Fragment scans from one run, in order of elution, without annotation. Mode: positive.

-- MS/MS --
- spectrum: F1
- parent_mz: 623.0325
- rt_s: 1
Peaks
(289.9420,561)
(329.9571,415)
(331.9553,826)
(351.9588,609)
(352.9460,403)
(393.9708,2160)
(413.9766,928)
(415.9714,956)
(455.9855,1278)
(457.9806,444)
(475.9939,1639)
(477.9902,3115)
(540.0063,9620)
(541.0093,751)
(558.0156,3375)
(623.0327,10000)

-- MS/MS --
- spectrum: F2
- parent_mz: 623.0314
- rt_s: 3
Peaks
(289.9449,763)
(331.9536,1145)
(333.9514,497)
(351.9604,1101)
(353.9605,480)
(393.9693,1883)
(413.9781,1110)
(415.9728,1107)
(455.9874,1330)
(457.9791,519)
(475.9915,1674)
(477.9886,3099)
(540.0060,9286)
(541.0060,694)
(558.0178,2973)
(623.0311,10000)

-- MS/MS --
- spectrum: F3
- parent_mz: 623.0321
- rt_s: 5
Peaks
(269.9373,386)
(331.9543,844)
(351.9579,566)
(353.9594,569)
(393.9726,1430)
(413.9760,1072)
(415.9711,1403)
(455.9856,1367)
(457.9778,547)
(475.9940,1990)
(477.9884,3591)
(540.0056,8755)
(541.0120,1058)
(558.0165,2545)
(559.0211,395)
(623.0313,10000)

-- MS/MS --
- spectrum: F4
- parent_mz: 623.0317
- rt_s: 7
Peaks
(289.9458,386)
(331.9539,924)
(333.9537,381)
(351.9601,891)
(353.9561,613)
(393.9692,1772)
(413.9731,980)
(415.9712,1150)
(455.9874,1680)
(457.9817,579)
(475.9936,2036)
(477.9882,3487)
(540.0067,8877)
(541.0089,900)
(558.0148,2992)
(623.0322,10000)

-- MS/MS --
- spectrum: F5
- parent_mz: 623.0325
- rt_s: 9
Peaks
(289.9447,450)
(331.9554,664)
(351.9583,490)
(352.9410,403)
(353.9569,569)
(371.9667,425)
(393.9721,1975)
(413.9778,1007)
(415.9697,1111)
(455.9853,1382)
(457.9844,556)
(475.9935,1815)
(477.9890,2724)
(478.9943,399)
(540.0047,7864)
(541.0068,725)
(558.0151,2587)
(623.0325,10000)

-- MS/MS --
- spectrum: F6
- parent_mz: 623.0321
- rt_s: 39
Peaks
(269.9354,519)
(289.9426,440)
(291.9380,465)
(329.9582,448)
(331.9539,956)
(351.9596,431)
(353.9557,435)
(393.9703,1457)
(395.9695,529)
(413.9774,1252)
(415.9713,1052)
(455.9888,1704)
(457.9829,398)
(475.9932,1525)
(477.9901,3377)
(478.9865,492)
(540.0062,9007)
(541.0085,1275)
(558.0153,3638)
(623.0329,10000)

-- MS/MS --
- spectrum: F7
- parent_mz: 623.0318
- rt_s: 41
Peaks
(289.9410,443)
(331.9532,1033)
(351.9624,414)
(373.9679,441)
(393.9699,1719)
(413.9766,1031)
(415.9745,1167)
(455.9864,1696)
(457.9854,519)
(475.9937,1964)
(477.9901,2825)
(540.0054,8704)
(541.0069,636)
(558.0167,2434)
(623.0333,10000)

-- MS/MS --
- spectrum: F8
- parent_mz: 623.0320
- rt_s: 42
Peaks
(289.9430,398)
(331.9536,854)
(351.9592,503)
(393.9710,1783)
(411.9760,379)
(413.9788,1331)
(415.9720,1036)
(455.9866,1818)
(457.9800,386)
(475.9922,1997)
(477.9881,2966)
(540.0045,7599)
(541.0081,1275)
(558.0181,2740)
(623.0311,10000)

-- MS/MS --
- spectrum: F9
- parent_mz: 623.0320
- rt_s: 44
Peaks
(289.9412,546)
(290.9283,496)
(291.9374,458)
(331.9523,471)
(351.9590,562)
(393.9705,1730)
(413.9767,896)
(415.9707,1323)
(455.9851,1033)
(457.9834,624)
(475.9939,1947)
(477.9880,3155)
(540.0059,7737)
(541.0109,928)
(558.0176,2954)
(623.0330,10000)

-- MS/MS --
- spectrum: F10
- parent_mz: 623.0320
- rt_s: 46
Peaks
(289.9444,468)
(290.9271,376)
(291.9361,400)
(329.9590,408)
(331.9532,916)
(333.9489,375)
(351.9579,581)
(353.9533,443)
(393.9708,1861)
(395.9646,425)
(413.9731,937)
(415.9721,1101)
(455.9867,1583)
(457.9836,415)
(475.9922,1809)
(477.9902,3284)
(540.0073,8308)
(541.0087,944)
(558.0170,3049)
(559.0063,360)
(623.0315,10000)

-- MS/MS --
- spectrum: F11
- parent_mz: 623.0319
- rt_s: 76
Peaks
(269.9366,414)
(289.9397,522)
(290.9287,441)
(331.9540,733)
(333.9489,369)
(351.9610,583)
(352.9432,379)
(373.9600,437)
(393.9702,1499)
(395.9662,392)
(413.9771,869)
(415.9688,1030)
(455.9868,1531)
(457.9817,487)
(475.9929,1613)
(477.9899,2811)
(478.9858,402)
(540.0051,7369)
(541.0099,920)
(558.0157,2485)
(559.0198,524)
(623.0327,10000)

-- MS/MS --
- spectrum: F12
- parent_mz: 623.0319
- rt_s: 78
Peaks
(290.9283,498)
(331.9512,1217)
(351.9594,482)
(373.9643,489)
(393.9698,1380)
(413.9774,1384)
(415.9738,1205)
(455.9897,1800)
(457.9815,452)
(475.9927,1695)
(477.9875,3260)
(478.9879,458)
(540.0060,8881)
(541.0099,1001)
(558.0176,2928)
(623.0320,10000)

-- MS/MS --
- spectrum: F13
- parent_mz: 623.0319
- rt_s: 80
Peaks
(290.9259,426)
(331.9512,753)
(333.9474,424)
(351.9589,576)
(373.9663,437)
(393.9678,1507)
(413.9777,1050)
(415.9723,860)
(455.9882,1235)
(457.9813,658)
(475.9936,1315)
(477.9901,2817)
(478.9897,406)
(540.0068,7695)
(541.0094,764)
(558.0153,2485)
(623.0317,10000)

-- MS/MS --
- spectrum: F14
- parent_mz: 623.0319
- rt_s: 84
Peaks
(287.9475,405)
(289.9456,407)
(331.9542,821)
(351.9582,893)
(393.9718,1346)
(411.9803,392)
(413.9749,1509)
(415.9691,1298)
(455.9867,1614)
(457.9817,450)
(475.9919,1731)
(477.9860,2777)
(540.0046,9038)
(541.0083,1259)
(558.0159,2311)
(623.0313,10000)

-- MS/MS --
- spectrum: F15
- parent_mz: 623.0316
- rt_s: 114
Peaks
(125.9914,417)
(289.9418,374)
(331.9529,792)
(333.9470,589)
(351.9593,418)
(373.9698,546)
(393.9701,1552)
(413.9765,1176)
(415.9702,1126)
(455.9880,1683)
(457.9851,414)
(475.9929,1628)
(477.9897,3069)
(478.9803,532)
(540.0048,8666)
(541.0110,1237)
(558.0168,2759)
(623.0321,10000)

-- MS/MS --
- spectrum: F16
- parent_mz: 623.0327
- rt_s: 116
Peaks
(289.9434,522)
(331.9525,914)
(351.9598,885)
(353.9585,433)
(393.9689,1735)
(413.9778,1068)
(415.9683,981)
(455.9867,1470)
(457.9833,403)
(475.9932,1825)
(477.9911,2849)
(478.9838,417)
(540.0059,8674)
(541.0095,906)
(558.0192,2838)
(559.0182,369)
(623.0316,10000)

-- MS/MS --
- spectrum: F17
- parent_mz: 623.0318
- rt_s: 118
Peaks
(269.9341,436)
(289.9435,449)
(331.9538,778)
(351.9602,739)
(353.9544,549)
(393.9684,1771)
(395.9661,377)
(413.9756,890)
(415.9717,1005)
(455.9874,1734)
(475.9932,1720)
(477.9877,2855)
(540.0067,8370)
(541.0093,902)
(558.0167,3001)
(623.0325,10000)

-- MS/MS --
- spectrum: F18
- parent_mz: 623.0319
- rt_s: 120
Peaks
(289.9445,398)
(290.9283,392)
(331.9543,661)
(351.9577,553)
(352.9399,429)
(353.9565,380)
(393.9706,1359)
(413.9770,516)
(415.9722,1294)
(455.9876,1363)
(457.9845,563)
(475.9936,924)
(477.9904,2356)
(540.0057,7951)
(541.0127,965)
(558.0161,2206)
(623.0320,10000)

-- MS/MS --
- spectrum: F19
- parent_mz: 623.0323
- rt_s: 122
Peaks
(267.9419,372)
(289.9433,714)
(331.9520,872)
(351.9599,438)
(353.9557,404)
(393.9727,1496)
(413.9757,750)
(415.9696,972)
(455.9884,1845)
(457.9852,396)
(475.9940,2215)
(477.9896,2623)
(478.9905,388)
(540.0063,7796)
(541.0099,1045)
(558.0192,2450)
(623.0325,10000)

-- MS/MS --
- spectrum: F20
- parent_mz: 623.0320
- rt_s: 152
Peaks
(125.9915,461)
(329.9584,434)
(331.9538,906)
(351.9617,487)
(373.9613,365)
(393.9698,1663)
(413.9753,1034)
(415.9738,874)
(455.9852,1371)
(457.9837,517)
(475.9950,1416)
(477.9885,2800)
(540.0060,7511)
(541.0087,987)
(558.0155,1908)
(623.0312,10000)

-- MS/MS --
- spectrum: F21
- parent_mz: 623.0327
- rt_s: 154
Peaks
(269.9373,401)
(291.9383,351)
(311.9502,352)
(331.9548,694)
(333.9501,382)
(351.9623,634)
(393.9701,1916)
(413.9753,832)
(415.9712,1028)
(455.9869,1300)
(457.9869,540)
(475.9932,1585)
(477.9887,2678)
(478.9865,388)
(540.0059,7487)
(541.0048,701)
(558.0170,2159)
(623.0312,10000)

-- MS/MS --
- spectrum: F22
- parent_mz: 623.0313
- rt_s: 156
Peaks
(290.9246,347)
(331.9549,597)
(351.9576,433)
(393.9708,1664)
(413.9803,1020)
(415.9717,773)
(455.9855,1269)
(457.9887,416)
(475.9965,1437)
(477.9908,2251)
(478.9845,380)
(540.0068,6951)
(541.0077,1026)
(558.0145,1996)
(623.0324,10000)

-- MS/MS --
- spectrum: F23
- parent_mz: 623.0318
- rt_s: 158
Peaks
(289.9428,659)
(331.9526,1067)
(351.9613,642)
(353.9547,422)
(393.9691,1701)
(413.9738,1453)
(415.9715,1013)
(416.9625,411)
(455.9845,1728)
(457.9783,433)
(475.9929,1651)
(477.9884,3382)
(540.0045,8853)
(541.0068,814)
(558.0173,3172)
(623.0311,10000)

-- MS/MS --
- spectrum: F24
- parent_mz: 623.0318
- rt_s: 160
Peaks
(274.9318,393)
(289.9424,726)
(291.9365,441)
(331.9531,603)
(351.9611,762)
(353.9583,410)
(373.9643,388)
(393.9702,2049)
(413.9754,1084)
(415.9736,1507)
(455.9860,1237)
(457.9799,828)
(475.9934,1821)
(477.9902,2535)
(540.0047,8748)
(541.0103,1268)
(558.0163,2518)
(559.0179,510)
(623.0313,10000)

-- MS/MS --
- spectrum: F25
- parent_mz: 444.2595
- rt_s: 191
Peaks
(99.0436,374)
(101.0227,252)
(115.0374,308)
(123.0409,211)
(123.1148,959)
(159.0651,1042)
(173.0798,654)
(216.1230,2678)
(217.1269,213)
(230.1382,3262)
(231.1407,448)
(240.0674,287)
(332.1432,593)
(333.1498,316)
(360.1392,412)
(378.1492,10000)
(379.1519,3440)
(380.1540,553)
(409.1154,617)
(427.1297,388)
(444.2567,638)

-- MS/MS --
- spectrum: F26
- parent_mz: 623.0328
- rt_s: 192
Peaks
(177.0551,585)
(269.9366,385)
(289.9447,521)
(309.9521,366)
(329.9550,374)
(331.9538,722)
(351.9615,621)
(393.9702,1395)
(413.9752,955)
(415.9729,1051)
(455.9879,1661)
(457.9811,595)
(475.9927,1464)
(476.9959,445)
(477.9896,2686)
(540.0048,8697)
(541.0087,848)
(558.0195,2617)
(623.0308,10000)

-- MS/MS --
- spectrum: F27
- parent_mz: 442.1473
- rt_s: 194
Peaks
(123.0440,376)
(181.0834,369)
(199.0967,203)
(209.0777,245)
(223.0923,217)
(237.1151,224)
(240.0653,656)
(255.1189,201)
(261.1115,245)
(262.0904,247)
(263.1244,241)
(289.0966,274)
(332.1432,892)
(333.1453,335)
(334.1612,378)
(345.1314,205)
(353.1920,217)
(360.1413,696)
(361.1412,304)
(378.1496,10000)
(379.1504,2756)
(380.1514,618)
(381.1305,222)
(409.1198,884)
(425.1786,201)
(427.1323,276)
(440.1505,1049)

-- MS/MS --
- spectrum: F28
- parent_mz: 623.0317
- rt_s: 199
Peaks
(255.1191,375)
(289.9420,515)
(291.9374,483)
(331.9566,694)
(351.9588,591)
(365.1189,1719)
(393.9706,2024)
(413.9787,1157)
(415.9720,1256)
(455.9845,1364)
(457.9802,490)
(475.9937,1935)
(477.9893,2775)
(540.0051,7676)
(541.0084,871)
(558.0162,2359)
(559.0254,486)
(623.0330,10000)

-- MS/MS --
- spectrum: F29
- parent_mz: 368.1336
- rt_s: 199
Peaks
(101.0591,212)
(120.0439,1431)
(123.0434,246)
(123.0825,200)
(130.0286,224)
(130.0628,231)
(145.0454,236)
(146.0623,284)
(148.0384,10000)
(149.0430,774)
(176.0334,4680)
(177.0338,342)
(193.0877,279)
(194.0452,2107)
(200.0719,524)
(209.0758,219)
(228.0624,222)
(262.0712,455)
(280.0826,358)
(366.1208,721)

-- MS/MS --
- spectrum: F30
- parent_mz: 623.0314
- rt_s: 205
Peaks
(269.9355,381)
(291.9352,400)
(323.1460,519)
(331.9507,735)
(351.9594,825)
(352.9431,429)
(353.9566,537)
(393.9693,1780)
(413.9726,644)
(415.9719,1185)
(455.9858,1399)
(457.9828,582)
(475.9941,1714)
(477.9889,3333)
(478.9887,504)
(540.0056,8821)
(541.0095,1335)
(558.0154,2674)
(559.0174,471)
(623.0321,10000)

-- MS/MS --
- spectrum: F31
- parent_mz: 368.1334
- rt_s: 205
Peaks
(120.0440,1185)
(122.0606,295)
(132.0443,260)
(137.0982,203)
(146.0593,366)
(148.0388,10000)
(149.0407,981)
(176.0330,4868)
(177.0339,326)
(194.0440,1547)
(200.0706,617)
(209.0769,249)
(218.0785,212)
(262.0684,218)
(264.0866,248)
(280.0812,915)

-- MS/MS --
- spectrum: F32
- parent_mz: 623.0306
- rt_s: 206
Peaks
(289.9409,415)
(295.1505,338)
(331.9530,628)
(351.9608,638)
(353.9554,352)
(393.9692,1855)
(395.9664,443)
(413.9758,892)
(415.9714,1180)
(455.9864,1215)
(457.9852,495)
(475.9951,1269)
(477.9882,3144)
(540.0061,8039)
(541.0114,608)
(558.0163,2681)
(623.0325,10000)

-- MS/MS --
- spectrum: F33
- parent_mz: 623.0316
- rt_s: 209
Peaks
(331.9534,549)
(351.9597,445)
(353.9521,566)
(367.2391,375)
(373.9677,441)
(393.9689,1495)
(413.9761,919)
(415.9723,753)
(455.9855,1465)
(457.9799,473)
(475.9944,1373)
(477.9892,2509)
(478.9857,457)
(540.0051,7347)
(541.0076,692)
(558.0159,1954)
(559.0225,384)
(623.0307,10000)

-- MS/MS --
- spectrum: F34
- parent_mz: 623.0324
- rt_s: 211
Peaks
(247.9349,413)
(269.9378,476)
(289.9403,444)
(290.9267,415)
(331.9542,1510)
(351.9565,754)
(373.9642,412)
(393.9706,1502)
(395.9666,519)
(413.9803,1197)
(415.9713,1258)
(455.9875,1302)
(457.9799,450)
(475.9926,1489)
(477.9886,3461)
(540.0065,8182)
(541.0079,1092)
(558.0162,2926)
(623.0328,10000)

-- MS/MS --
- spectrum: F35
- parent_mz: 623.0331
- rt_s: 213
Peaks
(123.0418,446)
(269.9366,441)
(291.9386,473)
(331.9535,1093)
(351.9587,615)
(373.9627,431)
(393.9695,1903)
(413.9738,1072)
(415.9722,1150)
(455.9886,1797)
(475.9919,2466)
(477.9897,3618)
(540.0082,8216)
(541.0084,926)
(558.0159,2659)
(623.0320,10000)

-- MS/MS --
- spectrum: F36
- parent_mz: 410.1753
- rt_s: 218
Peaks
(99.0465,66)
(109.0625,103)
(121.0639,71)
(123.0398,143)
(123.0779,114)
(125.0174,82)
(137.0611,66)
(137.0920,72)
(163.0723,59)
(177.0572,60)
(177.0888,91)
(179.0692,75)
(181.0861,94)
(193.0850,67)
(195.0951,61)
(209.0760,112)
(223.0938,71)
(233.1058,66)
(237.1086,147)
(267.1196,94)
(281.1314,77)
(322.1209,71)
(350.1541,147)
(379.1389,65)
(394.1437,1042)
(395.1438,207)
(407.2360,63)
(410.1755,10000)

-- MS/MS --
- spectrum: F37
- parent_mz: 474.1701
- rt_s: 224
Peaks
(102.0902,611)
(121.0289,525)
(123.0388,657)
(123.1155,400)
(197.0745,298)
(203.0865,769)
(209.0756,331)
(213.0721,369)
(230.0988,1165)
(231.0976,375)
(248.1069,1393)
(249.1066,312)
(258.0952,320)
(267.1181,297)
(276.0996,371)
(281.0998,286)
(334.1223,480)
(352.1352,1421)
(353.1383,721)
(367.1357,318)
(414.1488,546)
(415.1553,454)
(440.1259,457)
(471.1860,591)
(471.3067,408)
(472.1540,10000)
(472.3018,294)
(474.1668,3228)

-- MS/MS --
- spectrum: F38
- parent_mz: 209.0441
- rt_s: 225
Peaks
(79.0547,392)
(81.0336,652)
(93.0350,657)
(95.0122,844)
(108.0202,1819)
(109.0282,431)
(120.0202,414)
(121.0297,909)
(123.0075,1349)
(125.0598,997)
(126.0306,535)
(131.0840,383)
(135.0076,2610)
(136.0154,10000)
(137.0169,379)
(138.0310,6973)
(139.0367,614)
(141.0191,966)
(149.0223,1122)
(150.0313,1022)
(151.0365,2054)
(165.0539,387)
(166.0261,5635)
(179.0331,1993)
(181.0491,2450)
(182.0477,544)
(184.0356,705)
(209.0451,8784)

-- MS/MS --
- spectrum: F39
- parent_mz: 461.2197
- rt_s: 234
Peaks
(97.0645,489)
(107.0838,724)
(109.0644,322)
(123.0416,883)
(123.0802,790)
(137.0567,363)
(145.1008,426)
(149.0588,664)
(169.0867,403)
(177.0533,1093)
(179.0674,275)
(179.1052,408)
(181.0810,370)
(183.0594,499)
(195.1003,277)
(197.0776,440)
(207.0649,10000)
(208.0683,1165)
(211.1346,280)
(232.0831,291)
(250.0877,408)
(253.1040,305)
(255.1175,429)
(269.1328,308)
(400.2292,860)
(417.1900,944)
(458.1693,657)
(461.2167,3811)

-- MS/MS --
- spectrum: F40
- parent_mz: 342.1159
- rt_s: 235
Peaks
(75.0245,299)
(95.0872,531)
(107.0837,290)
(109.0642,346)
(119.0873,386)
(121.1010,513)
(123.0417,390)
(123.0797,305)
(130.0639,305)
(133.1014,288)
(151.0850,513)
(178.0602,529)
(179.1049,308)
(204.0789,1046)
(205.0883,695)
(207.0976,648)
(230.0968,627)
(232.0756,10000)
(233.0797,1965)
(250.0862,5596)
(251.0859,995)
(252.0840,433)
(258.0909,736)
(260.1078,2107)
(261.1120,502)
(272.1039,301)
(298.1568,319)
(306.0941,901)

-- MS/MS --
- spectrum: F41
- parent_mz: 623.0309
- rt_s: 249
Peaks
(181.0829,450)
(269.9347,365)
(287.9447,445)
(289.9417,453)
(291.9381,403)
(329.9583,363)
(331.9525,1021)
(351.9576,574)
(352.9464,422)
(391.9728,438)
(393.9689,1527)
(413.9756,1226)
(415.9729,1376)
(455.9888,1250)
(457.9763,407)
(475.9934,1818)
(477.9869,2689)
(540.0059,8096)
(541.0131,870)
(558.0177,2748)
(623.0319,10000)

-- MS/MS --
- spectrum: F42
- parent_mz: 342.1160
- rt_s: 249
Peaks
(75.0262,254)
(121.1004,211)
(123.0814,248)
(204.0798,1032)
(205.0874,740)
(230.0974,687)
(232.0756,10000)
(233.0786,1945)
(245.0829,279)
(246.0919,374)
(250.0858,5186)
(251.0904,1007)
(252.0878,232)
(258.0942,726)
(259.0960,264)
(260.1073,1573)
(261.1126,384)
(273.1122,210)
(306.0955,1013)
(307.0978,314)
(324.1046,231)

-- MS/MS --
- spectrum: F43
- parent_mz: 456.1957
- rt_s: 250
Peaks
(97.0634,504)
(113.0618,478)
(121.0620,692)
(123.0395,2065)
(123.0799,1855)
(137.0935,578)
(139.0760,563)
(153.0561,596)
(163.0730,507)
(169.0869,555)
(179.1052,1100)
(181.0807,559)
(183.0620,1196)
(185.0701,881)
(197.0794,611)
(209.0787,1070)
(213.0656,1266)
(251.1268,563)
(255.1208,1207)
(269.1366,474)
(273.0775,489)
(276.1022,1055)
(280.1436,8354)
(281.1454,1958)
(295.1536,566)
(308.1428,789)
(453.2307,1129)
(456.1954,10000)

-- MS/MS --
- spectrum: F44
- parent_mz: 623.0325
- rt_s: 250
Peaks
(209.0782,376)
(287.9493,449)
(290.9256,335)
(307.1527,379)
(311.9495,500)
(331.9541,891)
(351.9618,472)
(393.9713,1893)
(413.9772,820)
(415.9715,1128)
(455.9868,1230)
(475.9949,1363)
(477.9896,2154)
(540.0058,7567)
(541.0096,757)
(558.0165,2200)
(621.3095,372)
(623.0317,10000)

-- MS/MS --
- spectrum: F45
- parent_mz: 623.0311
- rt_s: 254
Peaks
(134.0589,702)
(148.0378,621)
(152.0700,418)
(185.1320,302)
(202.0493,844)
(239.1426,306)
(265.1218,710)
(290.9255,345)
(318.1134,339)
(331.9526,431)
(351.9589,518)
(386.1754,564)
(393.9707,1138)
(413.9750,527)
(415.9682,540)
(455.9890,874)
(475.9937,1320)
(477.9890,1837)
(478.9920,368)
(540.0048,5111)
(541.0079,641)
(558.0167,1408)
(584.2498,10000)
(585.2521,2935)
(586.2510,333)
(607.2797,1011)
(608.2853,384)
(623.0320,5943)

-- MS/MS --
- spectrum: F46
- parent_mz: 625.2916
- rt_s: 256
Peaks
(393.9707,311)
(415.9708,255)
(455.9857,348)
(457.9804,202)
(475.9954,278)
(477.9868,398)
(540.0057,1210)
(541.0065,350)
(558.0170,351)
(607.2794,429)
(622.0292,10000)
(623.0325,2681)
(625.2929,1365)

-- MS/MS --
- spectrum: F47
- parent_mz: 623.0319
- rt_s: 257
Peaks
(123.0807,452)
(193.0810,379)
(269.9372,426)
(331.9513,1101)
(391.9728,409)
(393.9693,1536)
(413.9744,1432)
(415.9710,1207)
(455.9872,1577)
(475.9937,1617)
(477.9879,3030)
(478.9937,449)
(540.0066,8624)
(541.0087,1104)
(558.0156,2966)
(559.0098,402)
(623.0316,10000)

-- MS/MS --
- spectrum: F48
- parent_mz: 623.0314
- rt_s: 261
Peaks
(123.0419,474)
(123.0774,409)
(125.9913,360)
(181.0825,387)
(289.9425,531)
(290.9277,520)
(331.9547,500)
(333.9483,374)
(351.9603,602)
(393.9705,1459)
(413.9771,1134)
(415.9717,1009)
(455.9868,1534)
(457.9865,387)
(475.9942,1959)
(477.9916,2321)
(478.9854,400)
(540.0081,9066)
(541.0102,943)
(558.0178,3608)
(559.0201,360)
(621.3098,367)
(623.0325,10000)

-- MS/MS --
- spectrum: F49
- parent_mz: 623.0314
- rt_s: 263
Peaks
(209.0776,449)
(248.9808,454)
(287.9454,584)
(289.9420,412)
(331.9516,914)
(333.9494,595)
(351.9607,509)
(391.9756,437)
(393.9707,1612)
(413.9763,1019)
(415.9727,1518)
(455.9895,1691)
(457.9822,896)
(475.9958,2018)
(477.9907,3952)
(540.0063,8457)
(541.0071,869)
(558.0164,3687)
(602.0190,445)
(623.0342,10000)

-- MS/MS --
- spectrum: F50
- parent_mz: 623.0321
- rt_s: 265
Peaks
(123.0796,396)
(137.0565,503)
(289.9405,637)
(329.9552,396)
(331.9518,646)
(353.9553,752)
(376.2596,474)
(393.9707,1702)
(398.2395,2146)
(413.9802,865)
(415.9751,774)
(455.9879,1630)
(457.9809,476)
(475.9914,1737)
(477.9875,2784)
(478.9899,601)
(540.0051,8802)
(541.0040,511)
(558.0192,2768)
(623.0336,10000)

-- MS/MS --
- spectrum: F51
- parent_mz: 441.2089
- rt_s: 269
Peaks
(97.0638,591)
(99.0426,680)
(111.0459,360)
(121.0620,882)
(121.1025,379)
(123.0417,1476)
(123.0779,970)
(137.0598,581)
(139.0725,457)
(164.0786,406)
(177.0875,379)
(180.0782,333)
(181.0826,605)
(193.0820,599)
(208.0751,2382)
(209.0800,817)
(226.0854,10000)
(227.0901,1753)
(237.1077,433)
(243.1191,438)
(253.1082,341)
(267.1223,433)
(284.1768,344)
(289.1092,674)
(352.1321,8101)
(353.1352,771)
(362.1561,911)
(380.1631,823)

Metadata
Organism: Volutella ciliata
Acquired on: impact HD
Preparation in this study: Fungi grown on Cheerios-based solid medium, extracted, and analysed by LC-MS/MS on a Bruker impact HD QTOF.
Material: fungal culture extract
Medium: Cheerios-based medium
Title: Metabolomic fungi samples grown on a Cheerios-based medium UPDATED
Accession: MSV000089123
